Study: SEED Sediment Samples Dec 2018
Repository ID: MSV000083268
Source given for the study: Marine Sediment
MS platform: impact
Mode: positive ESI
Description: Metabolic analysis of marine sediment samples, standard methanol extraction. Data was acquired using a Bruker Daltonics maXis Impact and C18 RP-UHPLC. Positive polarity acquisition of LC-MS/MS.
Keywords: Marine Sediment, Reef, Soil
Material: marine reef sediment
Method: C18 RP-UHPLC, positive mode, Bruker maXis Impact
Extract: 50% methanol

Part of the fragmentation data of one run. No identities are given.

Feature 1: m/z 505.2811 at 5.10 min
strong (>30%): 505.2776 199.1308
medium (5-30%): 200.1347 281.0445 299.0588 89.0594 331.1637
weak (<5%): 196.1332 346.1936

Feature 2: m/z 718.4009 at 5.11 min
strong (>30%): 718.4037
medium (5-30%): 199.1319 715.3906 243.1556
weak (<5%): 133.0807 715.8922 716.4044 200.1345 622.0225 109.1003

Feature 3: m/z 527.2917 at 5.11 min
strong (>30%): 527.2936 199.1324
medium (5-30%): 525.2995 133.0854 200.1383 109.0995 177.1113 524.2849 89.0580
weak (<5%): 277.1019

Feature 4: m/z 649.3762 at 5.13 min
strong (>30%): 649.3775
medium (5-30%): 647.4140 213.1475 287.2112 199.1338
weak (<5%): 647.3599 258.1847 302.1730 646.3714 137.1324

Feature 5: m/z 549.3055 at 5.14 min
strong (>30%): 549.3051 199.1312
medium (5-30%): 200.1297 299.1197 233.0645 317.1943 177.1099
weak (<5%): 89.0590 546.8147

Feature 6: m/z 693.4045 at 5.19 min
strong (>30%): 693.4037
medium (5-30%): 213.1469
weak (<5%): 691.3873 199.1345 441.9752

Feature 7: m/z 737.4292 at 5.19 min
strong (>30%): 737.4305
medium (5-30%): 213.1470
weak (<5%): 214.1541 735.4122 133.0817

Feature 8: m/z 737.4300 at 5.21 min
strong (>30%): 737.4296
medium (5-30%): 213.1472 735.4144
weak (<5%): 199.1327 89.0598 351.2004 214.1507

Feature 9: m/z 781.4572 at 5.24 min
strong (>30%): 781.4567
medium (5-30%): 213.1485 177.1096 779.4406 351.2100
weak (<5%): 199.1297 133.0852

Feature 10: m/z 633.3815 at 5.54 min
strong (>30%): 633.3806

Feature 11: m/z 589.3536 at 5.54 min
strong (>30%): 589.3539
medium (5-30%): 558.0143 533.1276 216.1334 80.9494 89.0599 587.0490

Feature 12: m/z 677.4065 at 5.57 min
strong (>30%): 677.4077
weak (<5%): 215.1277

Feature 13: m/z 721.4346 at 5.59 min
strong (>30%): 721.4344
weak (<5%): 244.1566 718.4382 215.1320 321.2427

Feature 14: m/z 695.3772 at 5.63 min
strong (>30%): 695.3779
medium (5-30%): 693.4044 241.1782 215.1312

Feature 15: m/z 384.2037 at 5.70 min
strong (>30%): 149.0221
medium (5-30%): 166.0487 284.1635 137.1310 148.0382 95.0851 150.0260 121.0273 285.1693 133.0264

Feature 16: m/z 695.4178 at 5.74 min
strong (>30%): 695.4156
medium (5-30%): 401.2207 323.2570
weak (<5%): 693.8921 402.2240 692.4460 379.2411 324.2614 215.1258 693.4056

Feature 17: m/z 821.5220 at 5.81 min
strong (>30%): 821.5245
medium (5-30%): 323.2549 819.5055
weak (<5%): 818.4880 177.1104 818.4138 324.2611 806.3409 817.4904 319.2267

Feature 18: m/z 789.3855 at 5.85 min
strong (>30%): 789.3856
weak (<5%): 199.1318 448.2242 767.4224 787.4499 522.2131 337.2332 768.4117

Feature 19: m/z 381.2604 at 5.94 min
strong (>30%): 381.2602 171.0617
medium (5-30%): 173.0775 149.0224
weak (<5%): 137.1309 172.0636

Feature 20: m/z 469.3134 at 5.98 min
strong (>30%): 469.3127 259.1147
medium (5-30%): 171.0619 185.1527 401.2194 261.1257
weak (<5%): 173.0763 260.1204 467.2996 319.2281

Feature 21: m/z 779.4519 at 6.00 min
strong (>30%): 401.2197
medium (5-30%): 402.2227 777.4970

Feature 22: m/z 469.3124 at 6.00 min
strong (>30%): 469.3122 259.1144
medium (5-30%): 215.0867 260.1172 261.1271
weak (<5%): 171.0605 173.0788 467.2975 217.1063

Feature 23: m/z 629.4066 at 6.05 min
strong (>30%): 629.4075 154.1571
medium (5-30%): 258.1835 405.2160 372.2291 105.0314 373.2105 208.1678 355.2027 422.2420

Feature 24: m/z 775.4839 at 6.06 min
strong (>30%): 775.4796
medium (5-30%): 773.4365 323.2560 185.1522
weak (<5%): 133.0828

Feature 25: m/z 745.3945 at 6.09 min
strong (>30%): 745.3940
weak (<5%): 723.4166 724.4092 459.2230 258.1807 602.3596 742.3878 423.2448 742.4402 742.8776

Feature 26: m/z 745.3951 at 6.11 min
strong (>30%): 745.3947
weak (<5%): 723.4172 743.4171 724.4172 133.0860 742.3814 302.1703

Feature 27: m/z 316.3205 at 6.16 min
strong (>30%): 316.3216
medium (5-30%): 106.0859 88.0747
weak (<5%): 298.3091 85.0999

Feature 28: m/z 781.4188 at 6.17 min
strong (>30%): 781.4150
medium (5-30%): 466.2340 302.1740 778.4954 448.2215 137.1323 301.1888 316.1891 602.3600 154.1557

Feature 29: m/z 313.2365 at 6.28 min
strong (>30%): 93.0692 131.0836 298.3072 106.0863 81.0698 109.0972 121.1007 70.0656 107.0842 186.9238

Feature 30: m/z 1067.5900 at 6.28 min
strong (>30%): 1067.5870
medium (5-30%): 602.3613 466.2304 302.1745 766.4175 748.4045 603.3619 448.2249
weak (<5%): 601.3809 902.5542

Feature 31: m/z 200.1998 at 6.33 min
strong (>30%): 200.2002
medium (5-30%): 88.0752 102.0902 116.1082
weak (<5%): 156.1734 72.0418 103.0963

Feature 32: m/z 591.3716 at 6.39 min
strong (>30%): 591.3721
medium (5-30%): 89.0596
weak (<5%): 589.8387 572.7465 527.1038

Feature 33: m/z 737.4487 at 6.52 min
strong (>30%): 737.4462
medium (5-30%): 307.2629 308.2657 734.4355 133.0847
weak (<5%): 734.7670 735.4431 177.1081 735.1023 89.0583

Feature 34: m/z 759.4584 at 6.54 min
strong (>30%): 759.4525
medium (5-30%): 307.2594 133.0829
weak (<5%): 308.2631 756.9459 89.0582 756.4468 177.1094 757.4523 145.0831

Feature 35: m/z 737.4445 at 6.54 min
strong (>30%): 737.4389
medium (5-30%): 307.2587 734.4316 133.0841
weak (<5%): 308.2619 734.9315 177.1085 734.0925 89.0578 734.7584

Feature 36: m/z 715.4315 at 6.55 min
strong (>30%): 715.4264
medium (5-30%): 307.2586 133.0834 712.4206 308.2614
weak (<5%): 89.0574 177.1085 712.9225 713.4172 95.0823

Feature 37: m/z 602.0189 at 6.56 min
strong (>30%): 602.0154
medium (5-30%): 307.2574 600.0104 600.3438 133.0825 89.0588 308.2623
weak (<5%): 177.1082 233.0660 525.2852

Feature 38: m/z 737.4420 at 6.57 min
strong (>30%): 737.4367
medium (5-30%): 307.2576 734.4276 133.0827 308.2608 734.9324 89.0577
weak (<5%): 177.1080 735.4313 734.7619

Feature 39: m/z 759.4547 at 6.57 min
strong (>30%): 759.4495
medium (5-30%): 307.2578 133.0830 756.4402 308.2609 756.9423
weak (<5%): 89.0579 177.1083 757.4446 245.2205

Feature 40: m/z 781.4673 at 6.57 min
strong (>30%): 781.4626
medium (5-30%): 307.2574 133.0825 778.4529 778.9564
weak (<5%): 308.2610 177.1079 89.0573 779.4597 309.2659

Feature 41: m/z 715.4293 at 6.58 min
strong (>30%): 715.4235 307.2579
medium (5-30%): 133.0822 712.4136 308.2617 712.9185 89.0576
weak (<5%): 177.1080 713.4213 713.9183

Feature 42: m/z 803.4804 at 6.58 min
strong (>30%): 803.4754
medium (5-30%): 307.2577 133.0827 800.9713 800.4638 308.2623
weak (<5%): 89.0580 177.1085 801.4694 737.4388

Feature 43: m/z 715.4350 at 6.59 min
strong (>30%): 715.4286
medium (5-30%): 307.2600 133.0835 308.2629 712.9232 712.4218 89.0584
weak (<5%): 177.1105 713.4202 95.0836

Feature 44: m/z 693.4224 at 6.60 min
strong (>30%): 693.4160
medium (5-30%): 690.4050 307.2598 690.0697 690.7365 133.0839 691.0723 308.2635 690.9109 89.0589

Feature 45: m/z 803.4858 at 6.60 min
strong (>30%): 803.4808
medium (5-30%): 307.2599 133.0833 800.4731
weak (<5%): 308.2632 800.9773 89.0574 801.4762 177.1099 737.4382

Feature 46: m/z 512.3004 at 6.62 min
strong (>30%): 149.0221 105.0321 137.1316 448.2235 154.1573
medium (5-30%): 148.0389 166.0493 258.1844 284.1636 302.1754

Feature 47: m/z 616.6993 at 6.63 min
strong (>30%): 540.0048 616.6969 477.9885 558.0157
medium (5-30%): 307.2626 475.9937 455.9871 393.9700 331.9525 415.9716

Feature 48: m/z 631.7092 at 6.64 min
strong (>30%): 631.7051
medium (5-30%): 307.2631 629.6933 628.3942 89.0592 629.3704 133.0839 630.0346 587.6833 628.3547

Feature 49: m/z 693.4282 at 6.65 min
strong (>30%): 693.4232
medium (5-30%): 307.2628 691.4066 690.4094 89.0597 133.0839
weak (<5%): 177.1121 95.0835 308.2582 121.1027

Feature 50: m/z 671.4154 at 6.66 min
strong (>30%): 671.4097 307.2607
medium (5-30%): 213.1830 133.0871 145.1001 89.0578 668.9135 227.1984 95.0832

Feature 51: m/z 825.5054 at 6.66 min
strong (>30%): 825.5137
medium (5-30%): 307.2612 823.4886
weak (<5%): 133.0842 822.4915 177.1098 821.9956 793.3528 89.0585

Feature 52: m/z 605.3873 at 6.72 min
strong (>30%): 605.3845
medium (5-30%): 603.3496 602.3690

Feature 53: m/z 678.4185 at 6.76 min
strong (>30%): 678.4158
medium (5-30%): 307.2623
weak (<5%): 675.4079 133.0845 308.2674 89.0589 177.1116 675.9094 676.4128 144.0753

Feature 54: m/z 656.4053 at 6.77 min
strong (>30%): 656.4023
medium (5-30%): 307.2619
weak (<5%): 308.2646 653.3924 653.8964 133.0845 89.0589 654.3953 177.1112 599.3507

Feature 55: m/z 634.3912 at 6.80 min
strong (>30%): 634.3896
medium (5-30%): 307.2620 133.0844
weak (<5%): 308.2657 337.2044 355.2141 89.0599 631.3786 568.3519 631.8815

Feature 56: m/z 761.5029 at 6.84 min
strong (>30%): 761.5031

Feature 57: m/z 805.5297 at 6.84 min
strong (>30%): 805.5293
weak (<5%): 308.2674 307.2619

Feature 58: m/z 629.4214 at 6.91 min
strong (>30%): 629.4218
medium (5-30%): 227.1994
weak (<5%): 228.2042 626.3771 563.3414 133.0847 626.8674

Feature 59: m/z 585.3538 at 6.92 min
strong (>30%): 585.3533
medium (5-30%): 227.1991
weak (<5%): 228.2025 582.3439 582.8494 519.3134 133.0843 583.3456 89.0597

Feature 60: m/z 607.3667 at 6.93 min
strong (>30%): 607.3655
medium (5-30%): 227.1995 307.2624 541.3254 541.8257 228.2032
weak (<5%): 519.3098 519.8120 604.3581 89.0593
